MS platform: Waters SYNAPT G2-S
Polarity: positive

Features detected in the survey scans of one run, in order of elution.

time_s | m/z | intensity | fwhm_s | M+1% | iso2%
765 | 166.0627 | 5.0e3 | 34 | - | -
773 | 258.1097 | 8.0e3 | 34 | - | -
773 | 436.2806 | 5.1e3 | 16 | - | -
777 | 398.2672 | 7.0e3 | 21 | - | -
786 | 549.3125 | 7.3e3 | 26 | - | -
786 | 759.6365 | 2.1e3 | 69 | - | -
790 | 802.4753 | 4.9e3 | 51 | - | -
790 | 129.0687 | 3.0e3 | 26 | - | -
790 | 759.9007 | 2.4e3 | 30 | - | -
790 | 343.2251 | 2.3e3 | 30 | - | -
795 | 191.1792 | 5.7e3 | 26 | - | -
795 | 241.1947 | 5.1e3 | 18 | - | -
795 | 121.1012 | 5.1e3 | 34 | - | -
795 | 115.0542 | 4.6e3 | 26 | - | -
795 | 648.4214 | 2.6e3 | 18 | - | -
795 | 118.0651 | 2.3e3 | 39 | - | -
795 | 759.4611 | 2.2e3 | 30 | - | -
795 | 759.8638 | 1.5e3 | 26 | - | -
798 | 758.6131 | 7.5e3 | 56 | 39 | -
798 | 550.6259 | 6.2e3 | 25 | 46 | -
798 | 135.1167 | 5.7e3 | 34 | - | -
798 | 215.1795 | 5.6e3 | 21 | - | -
798 | 768.4900 | 2.8e3 | 48 | - | -
798 | 213.1631 | 2.7e3 | 39 | - | -
798 | 163.1482 | 2.4e3 | 64 | - | -
798 | 199.1477 | 2.3e3 | 39 | - | -
798 | 177.1636 | 2.2e3 | 30 | - | -
798 | 703.5695 | 2.1e3 | 43 | - | -
803 | 843.6558 | 3.8e3 | 43 | - | -
807 | 835.5993 | 7.1e3 | 25 | - | -
807 | 761.4475 | 6.8e3 | 48 | - | -
807 | 526.4302 | 5.1e3 | 25 | - | -
807 | 614.4811 | 4.3e3 | 26 | - | -
807 | 759.5265 | 4.3e3 | 30 | - | -
807 | 746.5586 | 4.0e3 | 30 | - | -
807 | 546.3867 | 4.0e3 | 21 | - | -
807 | 570.4553 | 3.9e3 | 21 | - | -
807 | 830.4898 | 3.9e3 | 30 | - | -
807 | 243.2103 | 3.4e3 | 67 | - | -
807 | 803.4807 | 3.4e3 | 48 | - | -
